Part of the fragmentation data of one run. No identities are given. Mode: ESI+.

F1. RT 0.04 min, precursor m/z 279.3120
149.092 1.00
167.097 0.02
201.166 0.07
203.117 0.01
205.105 0.52
215.180 0.05
219.150 0.54
223.114 0.06
233.167 0.03
235.242 0.03
243.273 0.02
261.148 0.04

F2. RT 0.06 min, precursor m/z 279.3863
149.124 1.00
173.062 0.03
175.179 0.02
191.077 0.01
201.137 0.11
205.120 0.59
219.156 0.73
223.119 0.01
236.054 0.01
256.023 0.01
261.242 0.02

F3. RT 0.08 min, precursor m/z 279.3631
149.085 1.00
167.054 0.01
191.054 0.01
201.100 0.08
205.094 0.44
219.137 0.79
223.105 0.12
237.024 0.03
243.242 0.02

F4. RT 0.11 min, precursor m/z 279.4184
125.117 0.02
149.087 0.95
167.116 0.02
191.148 0.08
201.225 0.11
205.072 0.79
215.117 0.02
219.135 1.00
221.117 0.09
223.086 0.05
243.071 0.05
251.086 0.03

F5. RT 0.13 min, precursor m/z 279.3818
149.127 1.00
187.210 0.03
191.143 0.03
201.124 0.08
205.140 0.56
215.029 0.02
215.225 0.01
219.135 0.73
223.056 0.01
223.276 0.03
243.178 0.01
261.148 0.01

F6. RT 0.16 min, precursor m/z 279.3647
149.115 1.00
167.098 0.03
201.129 0.08
205.070 0.48
219.117 0.59
223.188 0.03
233.117 0.02

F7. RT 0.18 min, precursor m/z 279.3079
125.148 0.01
149.115 1.00
165.179 0.02
167.196 0.02
191.165 0.05
201.193 0.08
204.836 0.06
205.173 0.35
219.105 0.91

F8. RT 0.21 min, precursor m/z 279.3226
149.086 1.00
167.092 0.05
190.992 0.02
201.104 0.08
205.135 0.35
215.117 0.01
219.108 0.49
223.211 0.02
261.180 0.01

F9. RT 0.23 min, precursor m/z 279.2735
149.118 1.00
165.055 0.02
167.054 0.02
190.937 0.02
201.118 0.10
205.123 0.42
215.233 0.02
219.132 0.61
223.135 0.03
251.992 0.02
261.179 0.01

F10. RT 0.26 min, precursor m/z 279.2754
149.131 1.00
173.174 0.02
201.075 0.10
205.148 0.23
219.156 0.51
223.004 0.01
223.243 0.01
243.269 0.02
261.226 0.05

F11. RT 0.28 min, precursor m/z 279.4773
149.138 1.00
192.023 0.01
201.110 0.17
203.179 0.02
205.113 0.31
219.106 0.83
233.149 0.03
237.149 0.04
261.148 0.01

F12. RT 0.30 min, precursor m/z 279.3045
147.148 0.04
149.109 1.00
163.117 0.01
167.048 0.02
179.211 0.01
191.133 0.06
201.111 0.08
204.186 0.02
205.094 0.29
219.115 0.40
223.113 0.04

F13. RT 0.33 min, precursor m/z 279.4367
149.116 1.00
191.115 0.02
201.128 0.05
205.098 0.47
219.162 0.64
220.117 0.03
233.086 0.02
248.992 0.02
255.929 0.02

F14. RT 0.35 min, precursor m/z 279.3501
149.123 1.00
165.179 0.02
167.210 0.03
201.167 0.21
205.088 0.42
205.258 0.06
219.155 0.98
223.207 0.02
225.273 0.04

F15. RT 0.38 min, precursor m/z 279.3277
149.135 1.00
173.148 0.04
191.148 0.05
201.129 0.06
205.117 0.46
219.113 0.67
221.022 0.01
223.129 0.08

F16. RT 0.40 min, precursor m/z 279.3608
149.109 1.00
191.110 0.03
201.153 0.08
205.135 0.67
219.155 0.72
223.159 0.09
256.898 0.06

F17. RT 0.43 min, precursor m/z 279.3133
149.100 1.00
187.148 0.02
191.222 0.05
201.119 0.14
204.807 0.08
205.119 0.39
219.138 0.37
221.179 0.02
223.111 0.01
251.018 0.04
255.867 0.03

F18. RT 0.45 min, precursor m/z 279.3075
149.135 1.00
178.180 0.01
201.069 0.06
204.242 0.01
205.111 0.47
219.120 0.64
223.203 0.05
232.179 0.01
243.219 0.02
261.211 0.02

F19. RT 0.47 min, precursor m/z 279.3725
149.097 1.00
150.086 0.01
167.167 0.06
191.136 0.03
201.138 0.10
203.773 0.02
205.143 0.49
215.179 0.02
219.139 0.61
223.117 0.03
256.805 0.02
259.992 0.04
273.992 0.02

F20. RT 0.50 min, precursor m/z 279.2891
149.115 1.00
167.190 0.02
201.081 0.03
205.128 0.39
219.138 0.46
223.109 0.02
225.273 0.03
251.179 0.01
261.193 0.03

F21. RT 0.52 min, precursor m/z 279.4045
149.118 1.00
167.117 0.02
171.055 0.02
187.211 0.02
190.930 0.01
201.106 0.06
202.023 0.02
204.796 0.01
205.143 0.24
219.132 0.65
220.054 0.02
223.151 0.06
223.961 0.01
229.273 0.01
233.274 0.02
248.211 0.01
261.242 0.01

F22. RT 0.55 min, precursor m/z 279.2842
121.148 0.02
149.121 1.00
199.182 0.03
201.133 0.16
205.193 0.29
219.138 0.60
223.127 0.04
243.031 0.01
261.140 0.03

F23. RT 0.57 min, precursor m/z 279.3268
149.120 1.00
150.117 0.06
183.179 0.01
201.156 0.07
205.090 0.50
215.149 0.04
219.134 0.72
220.242 0.04

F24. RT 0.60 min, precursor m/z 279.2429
149.118 0.91
167.085 0.01
201.086 0.09
205.125 0.53
215.023 0.03
219.133 1.00
219.992 0.04
223.114 0.01
237.023 0.04
261.117 0.01

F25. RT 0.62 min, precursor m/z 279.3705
149.128 1.00
166.148 0.03
167.091 0.02
191.132 0.03
201.058 0.14
201.145 0.02
205.118 0.56
219.134 0.86
223.147 0.01
237.210 0.02
243.273 0.02
256.086 0.07
261.118 0.01

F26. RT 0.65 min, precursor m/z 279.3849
149.109 1.00
201.100 0.10
205.084 0.55
205.243 0.06
219.130 0.86
222.116 0.01
238.023 0.01
255.979 0.03
261.163 0.04
263.085 0.01

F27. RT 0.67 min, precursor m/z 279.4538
149.118 1.00
150.086 0.03
167.085 0.01
191.179 0.03
200.242 0.01
201.121 0.03
205.130 0.64
215.148 0.03
219.134 0.72
223.117 0.02
261.087 0.01

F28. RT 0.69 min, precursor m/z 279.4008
149.132 1.00
167.117 0.02
173.148 0.03
201.220 0.04
205.090 0.46
219.091 0.56
223.138 0.03
233.242 0.03
243.193 0.02

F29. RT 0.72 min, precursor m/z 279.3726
149.122 1.00
167.089 0.07
201.146 0.12
205.130 0.27
210.118 0.01
219.138 0.51
223.106 0.02
261.189 0.02

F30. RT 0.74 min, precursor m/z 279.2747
149.114 1.00
167.179 0.01
201.128 0.05
204.210 0.01
205.094 0.41
219.152 0.52

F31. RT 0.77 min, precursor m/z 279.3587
149.123 1.00
191.217 0.07
201.157 0.05
205.111 0.63
219.145 0.60
223.223 0.08
231.116 0.02
237.116 0.01
243.105 0.04

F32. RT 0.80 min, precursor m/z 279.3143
142.117 0.02
142.992 0.03
149.102 0.98
156.086 0.03
160.179 0.04
170.117 0.05
197.961 0.05
201.061 0.05
202.963 0.05
205.199 0.31
214.148 0.03
219.098 1.00
221.179 0.05
237.242 0.04
261.117 0.02
262.273 0.03
270.043 0.04
270.742 0.03

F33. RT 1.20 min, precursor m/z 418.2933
214.102 0.04
217.179 0.20
233.117 0.03
235.188 0.27
243.211 0.05
281.194 0.06
293.130 0.10
309.180 0.05
311.175 0.16
329.198 0.08
336.289 0.05
354.147 0.16
364.263 0.11
365.150 0.07
372.211 0.05
381.273 0.04
382.190 0.47
400.211 1.00

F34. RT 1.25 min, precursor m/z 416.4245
216.086 0.12
226.054 0.05
240.211 0.05
254.187 0.05
266.273 0.05
299.269 0.07
306.305 0.07
324.179 0.05
334.299 0.16
338.367 0.06
352.057 0.12
352.310 0.27
370.284 0.39
380.287 1.00
381.298 0.14
382.212 0.05
398.247 0.68
399.241 0.06

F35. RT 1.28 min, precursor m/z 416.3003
176.117 0.04
183.211 0.04
201.245 0.03
263.117 0.04
302.231 0.09
329.134 0.04
334.307 0.14
352.258 0.25
362.241 0.12
369.104 0.05
369.351 0.06
370.303 0.42
380.264 1.00
381.258 0.09
384.329 0.04
397.263 0.03
398.284 0.60
399.261 0.04

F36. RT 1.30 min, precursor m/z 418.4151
165.124 0.14
217.244 0.12
235.149 0.30
263.207 0.13
272.304 0.09
281.216 0.13
295.180 0.12
311.184 0.15
313.135 0.17
329.170 0.18
336.055 0.06
348.336 0.06
356.086 0.06
364.304 0.09
382.243 0.12
383.117 0.10
387.336 0.06
400.223 1.00

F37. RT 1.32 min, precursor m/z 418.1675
217.163 0.10
235.280 0.17
243.131 0.06
247.211 0.04
263.186 0.13
281.215 0.14
293.135 0.09
295.139 0.08
311.180 0.06
313.228 0.13
352.117 0.06
354.218 0.07
364.206 0.05
371.352 0.14
381.304 0.25
382.217 0.37
399.370 0.41
400.222 1.00

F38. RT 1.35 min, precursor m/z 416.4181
171.117 0.08
214.139 0.10
231.087 0.05
246.160 0.06
295.148 0.05
298.242 0.05
324.268 0.12
334.272 0.19
335.262 0.07
336.273 0.09
352.323 0.39
363.242 0.09
366.211 0.07
370.299 0.88
380.297 1.00
388.086 0.05
398.296 0.81
399.162 0.05

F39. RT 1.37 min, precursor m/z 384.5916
183.228 0.19
185.211 0.14
219.109 0.22
226.086 0.19
244.304 0.15
265.180 0.12
277.117 0.25
295.184 0.12
297.234 0.14
307.216 0.11
312.117 0.16
326.242 0.11
337.967 0.08
338.252 0.36
348.180 0.11
356.242 0.22
366.187 1.00
367.312 0.26

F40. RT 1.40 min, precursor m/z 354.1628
192.114 0.27
199.201 0.23
229.166 0.19
231.199 0.46
247.158 0.19
248.066 0.16
249.178 0.23
264.148 0.25
265.185 0.48
272.239 0.18
278.186 0.61
290.194 0.36
292.117 0.17
308.126 0.17
318.244 0.48
335.201 0.40
336.292 1.00
345.202 0.52

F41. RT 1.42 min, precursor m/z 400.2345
186.137 0.17
199.218 0.37
215.215 0.24
217.274 0.28
238.141 0.26
243.131 0.19
277.154 0.25
293.041 0.56
311.103 0.65
311.327 0.16
318.253 0.19
336.234 0.35
341.255 0.20
354.260 0.50
364.186 0.44
381.305 0.31
382.251 1.00
383.206 0.50

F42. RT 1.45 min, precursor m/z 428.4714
144.182 0.03
185.211 0.03
203.086 0.03
217.155 0.03
228.205 0.06
231.131 0.03
322.240 0.03
346.311 0.08
364.299 0.82
365.309 0.07
374.291 0.05
382.284 1.00
383.068 0.04
383.311 0.07
392.250 0.25
393.248 0.05
410.333 0.52
411.336 0.03

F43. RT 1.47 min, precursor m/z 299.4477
109.117 0.08
157.163 0.11
173.187 0.32
175.205 0.13
181.110 0.20
185.142 0.08
191.135 0.18
201.103 0.14
203.173 0.11
207.168 0.12
209.148 0.25
217.207 0.48
227.143 0.18
235.184 0.09
245.179 1.00
263.201 0.99
264.090 0.08
281.186 0.84

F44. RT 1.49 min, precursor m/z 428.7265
189.205 0.04
197.233 0.03
228.217 0.09
235.164 0.04
243.148 0.05
328.167 0.03
330.398 0.03
345.180 0.04
347.117 0.04
364.272 0.45
365.340 0.07
382.313 1.00
383.330 0.10
387.086 0.03
392.207 0.08
392.411 0.04
410.298 0.34
411.294 0.08

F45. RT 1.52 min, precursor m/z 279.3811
112.147 0.01
149.105 1.00
157.117 0.05
192.102 0.01
201.114 0.13
204.865 0.16
205.109 0.27
215.169 0.05
219.107 0.66
223.180 0.07
245.148 0.01
261.184 0.05
262.185 0.04
274.023 0.03

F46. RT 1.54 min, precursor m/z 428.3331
144.175 0.08
173.073 0.03
182.148 0.02
217.211 0.03
224.117 0.03
228.213 0.07
231.256 0.02
248.172 0.03
270.068 0.06
346.318 0.05
356.242 0.02
364.296 0.61
366.299 0.03
382.306 1.00
383.293 0.07
392.241 0.17
396.278 0.02
410.286 0.56

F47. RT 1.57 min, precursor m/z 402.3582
143.179 0.08
145.167 0.10
161.186 0.08
173.192 0.28
183.103 0.15
199.225 0.12
201.169 1.00
219.242 0.16
227.152 0.29
245.181 0.53
263.200 0.10
266.131 0.09
277.195 0.21
295.112 0.14
320.095 0.08
348.226 0.13
366.194 0.53
384.193 0.88

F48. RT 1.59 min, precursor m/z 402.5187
155.135 0.05
163.189 0.18
175.214 0.07
183.209 0.13
201.197 1.00
219.183 0.08
227.242 0.10
245.234 0.39
266.191 0.05
277.126 0.06
284.131 0.05
313.176 0.10
322.207 0.07
324.117 0.05
338.177 0.05
348.163 0.14
366.223 0.59
384.186 0.48

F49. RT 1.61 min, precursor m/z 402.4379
143.148 0.06
159.174 0.04
163.170 0.20
173.211 0.09
175.156 0.10
183.236 0.12
199.187 0.11
201.176 0.82
227.149 0.40
245.152 0.28
266.165 0.10
277.137 0.07
284.067 0.09
295.185 0.13
348.263 0.07
356.268 0.04
366.222 0.44
384.221 1.00

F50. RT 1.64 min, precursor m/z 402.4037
143.174 0.06
145.186 0.07
159.181 0.12
163.179 0.23
173.214 0.18
181.093 0.06
183.197 0.16
201.185 1.00
219.159 0.08
227.150 0.38
245.183 0.54
266.168 0.16
279.255 0.09
284.209 0.08
295.207 0.15
348.176 0.09
366.191 0.57
384.263 0.39

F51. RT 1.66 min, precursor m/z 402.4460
155.200 0.11
159.153 0.10
163.155 0.24
175.204 0.09
183.213 0.26
201.203 1.00
219.237 0.13
227.217 0.28
245.184 0.77
261.141 0.08
284.161 0.14
295.066 0.09
302.180 0.08
313.199 0.08
322.219 0.13
348.175 0.08
366.197 0.50
384.233 0.84

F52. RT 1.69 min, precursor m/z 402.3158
143.180 0.11
163.135 0.30
168.188 0.18
175.183 0.12
183.183 0.29
201.199 1.00
213.086 0.10
219.163 0.25
227.224 0.56
245.211 0.68
266.055 0.12
267.086 0.12
277.228 0.11
322.203 0.15
348.234 0.12
366.224 1.00
367.162 0.11
384.224 0.74

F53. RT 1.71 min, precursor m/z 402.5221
131.163 0.09
143.141 0.11
159.162 0.16
163.144 0.21
173.198 0.25
175.196 0.11
183.201 0.20
201.198 1.00
227.136 0.22
233.211 0.09
245.200 0.82
263.126 0.13
266.138 0.17
284.249 0.11
322.225 0.17
348.215 0.18
366.181 0.53
384.236 0.66

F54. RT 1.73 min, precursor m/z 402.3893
145.133 0.08
163.205 0.23
168.147 0.15
173.220 0.09
183.214 0.26
199.149 0.10
201.196 1.00
227.197 0.28
228.153 0.09
245.198 0.36
263.180 0.08
266.123 0.17
295.226 0.11
302.167 0.08
322.193 0.13
356.234 0.09
366.213 0.76
384.272 0.38

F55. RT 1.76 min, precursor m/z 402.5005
155.202 0.10
163.135 0.17
183.169 0.34
195.085 0.06
201.195 1.00
219.118 0.13
227.195 0.18
245.241 0.69
249.023 0.11
266.086 0.13
284.175 0.08
295.148 0.07
313.145 0.11
322.198 0.19
338.081 0.06
348.108 0.07
366.204 0.67
384.196 0.69

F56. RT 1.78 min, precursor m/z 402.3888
133.165 0.08
163.214 0.25
183.167 0.14
201.211 1.00
217.226 0.12
219.206 0.11
227.191 0.23
233.130 0.07
243.211 0.08
245.150 0.54
261.088 0.07
269.996 0.09
277.166 0.10
288.136 0.18
295.151 0.08
348.287 0.33
366.243 0.61
384.212 0.91

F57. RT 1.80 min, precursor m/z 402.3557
155.054 0.08
163.172 0.25
165.086 0.16
173.216 0.09
183.144 0.10
199.172 0.07
201.202 1.00
203.180 0.08
209.166 0.09
219.181 0.07
227.166 0.13
233.250 0.09
245.123 0.28
266.131 0.11
270.117 0.06
366.210 0.36
367.185 0.13
384.150 0.63

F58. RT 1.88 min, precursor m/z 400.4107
165.129 0.08
187.117 0.03
197.095 0.04
213.074 0.04
235.089 0.04
243.093 0.04
261.148 0.16
266.150 0.03
279.138 0.07
286.061 0.04
286.256 0.04
293.154 0.06
295.118 0.20
311.177 0.20
354.297 0.08
365.089 0.04
382.223 1.00
383.185 0.05

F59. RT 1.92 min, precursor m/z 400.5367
189.196 0.03
197.129 0.05
213.177 0.11
243.158 0.06
244.176 0.03
247.135 0.04
261.208 0.13
265.086 0.03
277.071 0.04
293.086 0.04
295.175 0.08
311.126 0.24
336.219 0.11
354.225 0.08
364.292 0.03
365.145 0.08
382.237 1.00
383.204 0.05

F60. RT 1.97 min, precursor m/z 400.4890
161.148 0.02
165.159 0.03
173.175 0.03
213.100 0.04
217.179 0.03
249.055 0.03
261.186 0.09
267.195 0.04
286.138 0.05
295.140 0.12
311.091 0.10
321.179 0.03
336.332 0.04
354.168 0.10
364.288 0.09
365.187 0.05
382.185 1.00
383.210 0.09

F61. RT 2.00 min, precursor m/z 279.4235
149.129 1.00
161.180 0.04
201.104 0.04
201.226 0.01
203.924 0.01
205.107 0.35
219.153 0.39
221.149 0.02
223.242 0.03
225.276 0.03
233.182 0.03
238.242 0.01
243.184 0.05
261.177 0.11
262.180 0.01

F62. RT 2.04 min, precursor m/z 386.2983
123.079 0.07
145.170 0.06
172.136 0.05
199.170 0.04
205.224 0.04
231.217 0.04
254.207 0.05
261.090 0.04
263.224 0.06
274.156 0.04
281.166 0.05
292.206 0.12
297.221 0.09
318.202 0.23
336.219 0.42
340.247 0.05
350.268 0.39
368.287 1.00

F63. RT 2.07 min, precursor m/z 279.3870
145.179 0.02
149.127 1.00
159.104 0.04
166.179 0.02
179.179 0.02
191.086 0.02
197.180 0.01
199.086 0.05
201.105 0.12
205.122 0.67
215.265 0.02
219.140 0.82
223.086 0.01
231.054 0.03
233.156 0.04
243.197 0.02
261.304 0.02
264.117 0.04

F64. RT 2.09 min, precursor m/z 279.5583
147.179 0.01
149.129 1.00
150.022 0.01
167.210 0.03
171.054 0.01
173.176 0.03
177.117 0.02
201.141 0.11
205.133 0.51
219.159 0.64
223.092 0.04
233.232 0.07
247.055 0.05
252.022 0.02
261.167 0.09

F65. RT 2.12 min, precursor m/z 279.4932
149.102 1.00
159.117 0.02
163.148 0.02
167.092 0.03
191.179 0.04
201.026 0.09
204.114 0.03
205.144 0.54
207.180 0.01
215.147 0.02
217.242 0.02
219.133 0.92
220.992 0.01
233.210 0.08
237.067 0.01
243.163 0.05
261.141 0.10

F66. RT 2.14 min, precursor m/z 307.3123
149.121 1.00
165.197 0.15
191.179 0.11
211.209 0.02
215.148 0.04
218.768 0.12
219.086 0.95
226.180 0.07
235.023 0.13
235.281 0.12
246.227 0.19
247.116 0.02
262.241 0.03
275.292 0.14
279.054 0.02
284.930 0.07
288.210 0.03
289.211 0.08

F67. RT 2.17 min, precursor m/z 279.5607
122.148 0.04
147.179 0.02
149.124 1.00
150.054 0.02
167.031 0.02
173.094 0.07
181.211 0.03
189.143 0.03
191.101 0.07
201.131 0.08
205.137 0.63
215.163 0.06
219.110 0.94
233.161 0.04
237.242 0.02
243.182 0.10
246.742 0.03
261.183 0.11

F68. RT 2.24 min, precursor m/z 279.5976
147.171 0.03
149.114 1.00
150.174 0.02
159.200 0.03
167.192 0.05
173.197 0.03
201.167 0.07
203.023 0.02
205.152 0.68
215.154 0.12
217.175 0.03
219.151 0.83
220.180 0.01
223.148 0.03
233.188 0.04
237.117 0.02
243.172 0.08
261.132 0.20

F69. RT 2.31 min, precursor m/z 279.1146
149.106 1.00
167.103 0.06
200.118 0.05
201.091 0.11
205.140 0.87
215.147 0.06
217.202 0.09
218.213 0.24
219.123 0.76
221.167 0.04
223.165 0.05
233.180 0.03
235.242 0.03
236.117 0.03
243.153 0.06
260.089 0.05
261.177 0.23
263.260 0.05

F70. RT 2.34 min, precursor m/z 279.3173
149.103 1.00
166.961 0.02
173.201 0.02
191.135 0.03
199.164 0.04
201.197 0.18
203.211 0.05
205.103 0.60
215.242 0.04
216.179 0.03
218.055 0.04
219.117 0.39
223.192 0.06
233.230 0.13
237.117 0.03
243.225 0.06
261.142 0.30
267.117 0.05

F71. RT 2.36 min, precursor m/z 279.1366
149.124 1.00
159.163 0.09
167.117 0.03
172.987 0.03
173.202 0.08
189.180 0.05
200.178 0.06
201.154 0.21
203.171 0.05
204.869 0.12
205.135 0.66
215.211 0.09
218.162 0.39
219.116 0.83
223.273 0.05
243.202 0.14
260.218 0.11
261.266 0.17

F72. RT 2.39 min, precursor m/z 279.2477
149.097 1.00
171.148 0.02
173.190 0.07
180.211 0.04
183.180 0.03
201.060 0.14
203.055 0.03
205.152 0.71
217.170 0.04
218.135 0.12
219.123 0.55
223.148 0.04
225.180 0.03
233.176 0.04
235.086 0.04
243.227 0.02
247.179 0.03
261.172 0.19

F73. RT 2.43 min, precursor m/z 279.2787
99.116 0.02
149.147 1.00
178.180 0.02
189.068 0.04
191.086 0.02
201.167 0.12
203.148 0.02
205.149 0.36
217.145 0.09
218.200 0.06
219.134 0.52
222.177 0.03
223.200 0.02
231.086 0.02
243.182 0.02
256.086 0.02
261.190 0.16

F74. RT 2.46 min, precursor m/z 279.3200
109.023 0.02
147.179 0.01
149.142 1.00
161.211 0.02
167.143 0.02
191.240 0.03
197.117 0.03
201.133 0.19
204.763 0.05
205.113 0.49
219.145 0.60
233.294 0.03
243.086 0.03
258.085 0.02
261.207 0.08
261.961 0.02

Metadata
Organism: Chlosyne lacinia
Method: positive mode, ion trap
Material: feces
Extract: methanol:water 7:3
Project: C.lacinia e T. diversifolia
